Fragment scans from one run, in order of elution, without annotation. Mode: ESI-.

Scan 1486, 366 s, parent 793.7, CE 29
225.0 37
537.3 999
538.3 258
700.9 47
701.7 106
702.7 39

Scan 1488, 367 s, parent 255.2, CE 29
211.0 9
236.4 15
237.1 75
238.2 12
240.8 7
255.2 999

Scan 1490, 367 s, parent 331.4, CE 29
313.3 999
314.3 235
331.3 308

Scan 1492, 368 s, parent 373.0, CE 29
331.4 39
341.2 999
342.4 120
355.3 79
356.2 69
359.3 380
360.4 46
373.3 55

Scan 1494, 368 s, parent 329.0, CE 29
255.3 31
284.0 33
293.3 34
296.6 50
310.2 52
311.3 999
312.3 251
329.4 86

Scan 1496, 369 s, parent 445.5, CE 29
161.9 53
177.1 128
191.0 132
295.2 47
313.2 999
314.2 222
331.2 228
332.2 48
415.4 373
416.4 119
427.4 133
428.5 63

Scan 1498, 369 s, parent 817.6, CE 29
537.3 999
538.3 229
561.4 981
562.5 240

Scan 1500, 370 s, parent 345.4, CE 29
313.3 999
314.3 213
331.2 345
332.3 93

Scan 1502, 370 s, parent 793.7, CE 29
225.0 42
537.4 999
538.4 263
701.0 49
701.8 106
702.9 47

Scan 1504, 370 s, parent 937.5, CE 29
540.4 102
555.3 999
627.3 48
907.5 950
908.6 93

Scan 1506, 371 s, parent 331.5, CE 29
313.3 999
314.3 227
331.3 300

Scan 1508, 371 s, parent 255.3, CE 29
173.0 8
198.2 10
208.1 8
210.3 13
237.1 150
238.2 18
239.0 6
255.2 999

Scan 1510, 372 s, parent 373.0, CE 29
331.3 47
341.3 999
342.4 104
355.3 126
356.3 53
359.4 340

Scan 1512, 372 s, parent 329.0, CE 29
229.1 31
239.3 33
255.3 55
284.5 54
293.3 33
295.1 46
296.2 66
297.3 67
310.5 210
311.3 999
312.3 235
329.3 102

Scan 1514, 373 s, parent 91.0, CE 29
70.8 13
88.9 18
90.9 999

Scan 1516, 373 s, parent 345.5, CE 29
313.2 999
314.3 236
331.3 357
332.3 83

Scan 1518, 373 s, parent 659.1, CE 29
255.1 999
627.7 82
641.6 31

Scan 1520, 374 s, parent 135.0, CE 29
90.9 999
134.8 204

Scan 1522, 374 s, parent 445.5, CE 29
191.1 116
295.2 53
313.3 999
314.4 209
331.3 220
332.3 47
415.3 408
416.3 136
427.5 125
428.4 62

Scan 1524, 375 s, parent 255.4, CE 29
209.2 6
237.1 142
238.2 22
255.2 999

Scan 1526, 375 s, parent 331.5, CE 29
313.3 999
314.2 233
331.2 313

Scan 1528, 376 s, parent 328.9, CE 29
171.2 30
176.0 43
201.1 42
211.1 85
212.3 54
214.0 42
222.9 41
229.2 81
255.3 72
274.1 85
285.0 187
288.9 80
293.3 65
297.3 121
298.3 32
299.3 37
300.6 76
308.4 42
310.3 287
311.2 999
312.1 67
313.3 35
314.3 45
329.2 92

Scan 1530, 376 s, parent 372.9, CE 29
240.5 44
255.4 92
294.3 48
310.9 190
314.3 82
327.5 31
328.7 166
341.4 999
342.4 193
354.5 44
355.3 107
359.4 177
360.4 40
372.5 34

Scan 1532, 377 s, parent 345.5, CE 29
313.2 999
314.3 235
331.3 362
332.4 97

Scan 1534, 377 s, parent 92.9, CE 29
71.9 1
74.9 1
92.8 999

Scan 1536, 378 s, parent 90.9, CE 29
70.8 16
71.9 3
88.9 24
90.8 999

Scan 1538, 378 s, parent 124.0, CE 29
59.9 128
61.8 730
79.0 67
79.6 464
80.9 23
90.8 186
92.0 80
96.9 28
103.4 139
104.6 401
105.8 45
107.9 25
123.9 999

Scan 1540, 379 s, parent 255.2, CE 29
171.1 6
181.8 8
191.9 9
210.2 25
211.0 23
212.0 16
227.0 9
234.3 11
237.2 197
238.1 22
255.2 999

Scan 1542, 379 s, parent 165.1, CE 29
59.8 70
60.8 103
73.8 378
74.8 344
75.9 138
83.8 86
86.8 164
92.9 298
100.1 112
100.9 196
101.7 256
102.8 147
117.7 123
118.8 89
119.9 96
120.8 986
121.8 133
132.6 535
133.8 180
134.9 84
135.9 342
136.8 999
138.0 70
146.0 56
146.9 716
148.3 287
149.0 613
165.1 252

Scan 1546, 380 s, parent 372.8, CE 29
132.7 92
186.0 89
239.0 108
247.0 104
283.3 157
296.1 52
299.2 104
310.7 999
328.2 638
329.0 642
329.6 31
331.3 215
333.1 160
334.3 98
340.3 94
348.0 171
352.5 477
355.0 453
357.3 221
358.4 52
360.3 363
366.4 504
373.1 583

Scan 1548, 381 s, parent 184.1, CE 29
88.7 492
89.9 213
90.7 92
91.8 89
92.6 91
115.9 78
120.8 230
122.1 76
122.9 89
123.9 144
132.0 83
133.0 80
134.0 74
139.1 249
139.8 155
141.0 331
144.9 154
146.0 392
146.9 250
151.0 81
152.2 72
153.0 102
154.2 95
155.1 118
163.8 92
164.9 513
166.0 999
170.8 96

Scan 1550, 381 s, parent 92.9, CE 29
61.9 1
72.0 1
92.8 999

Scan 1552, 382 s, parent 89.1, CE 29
87.9 128
88.8 999

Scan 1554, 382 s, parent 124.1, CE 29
59.8 107
61.8 999
79.7 594
90.7 116
91.9 196
92.9 190
96.6 62
103.7 338
104.8 691
105.9 119
123.8 822

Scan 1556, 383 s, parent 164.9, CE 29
59.9 93
60.7 111
73.7 296
74.8 239
75.8 74
86.9 81
92.7 139
100.8 138
101.9 341
102.9 72
105.9 54
114.9 48
117.9 67
118.9 38
119.9 47
120.9 403
121.8 37
131.7 141
132.9 216
133.9 60
135.0 75
136.0 221
136.9 999
145.9 71
146.9 352
148.1 59
148.8 391
165.0 267

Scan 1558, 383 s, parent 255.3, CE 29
112.7 13
125.1 13
130.2 19
160.2 11
171.0 11
180.9 34
193.0 37
195.7 11
197.1 32
209.3 11
211.0 72
222.2 11
223.1 24
225.1 32
236.0 73
237.2 270
238.2 88
239.2 10
239.9 25
240.8 38
241.9 14
251.3 14
255.3 999

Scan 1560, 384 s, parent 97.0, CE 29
52.7 32
96.7 999

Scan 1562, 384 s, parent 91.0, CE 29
88.6 10
90.7 999

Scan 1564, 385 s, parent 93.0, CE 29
59.9 1
73.0 3
92.8 999

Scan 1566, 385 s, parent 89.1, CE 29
88.0 140
88.7 999

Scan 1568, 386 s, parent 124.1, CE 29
59.8 70
60.7 34
61.7 999
78.7 101
79.8 851
90.8 43
91.8 161
92.8 141
103.8 229
104.7 505
105.9 114
123.8 682

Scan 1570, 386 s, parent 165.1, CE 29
59.7 98
60.8 83
73.8 225
74.9 184
75.8 133
86.9 76
92.8 286
100.0 80
100.9 157
101.8 795
102.9 203
103.8 82
117.8 75
118.8 93
120.9 545
122.0 70
131.7 141
132.8 390
133.8 113
134.8 99
135.8 309
136.8 999
146.1 76
146.9 480
148.3 173
148.9 426
149.9 79
164.9 291

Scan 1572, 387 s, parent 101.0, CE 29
72.9 13
81.8 31
82.8 13
100.7 999

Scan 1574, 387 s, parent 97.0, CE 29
52.7 37
96.7 999

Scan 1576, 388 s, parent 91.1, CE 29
71.9 2
90.8 999

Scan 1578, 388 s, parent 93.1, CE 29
91.9 48
92.8 999

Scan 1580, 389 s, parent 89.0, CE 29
70.9 4
74.9 9
88.8 999

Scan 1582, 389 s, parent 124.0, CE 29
59.7 62
61.8 999
79.5 710
90.8 51
91.9 132
92.9 68
96.7 33
103.9 216
104.9 449
106.0 107
123.9 755

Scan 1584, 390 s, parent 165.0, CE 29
59.8 81
60.8 101
72.8 42
73.8 284
74.9 307
75.9 92
86.8 103
92.8 165
99.9 76
100.8 151
101.8 837
102.8 215
105.8 45
116.8 63
117.8 47
118.9 113
119.8 120
120.8 456
131.8 134
133.0 263
134.0 103
135.7 322
136.8 999
146.1 124
147.0 359
148.4 138
149.1 365
165.0 311

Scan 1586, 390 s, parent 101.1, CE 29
81.8 29
82.9 5
100.9 999

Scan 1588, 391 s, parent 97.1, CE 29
52.8 999

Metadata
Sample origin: Nicotiana tabacum
Preparation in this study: Lyophilized leaf (6 mg) extracted in methanol with recovery standards on a MicroLab STAR system; split for LC and GC. LC-MS on Thermo LTQ in positive and negative ion modes.
Material: leaf
Strain: White Burley
Method: LC-MS negative ion mode, Thermo LTQ
Dataset: M-CMV infected Nicotiana tabacum
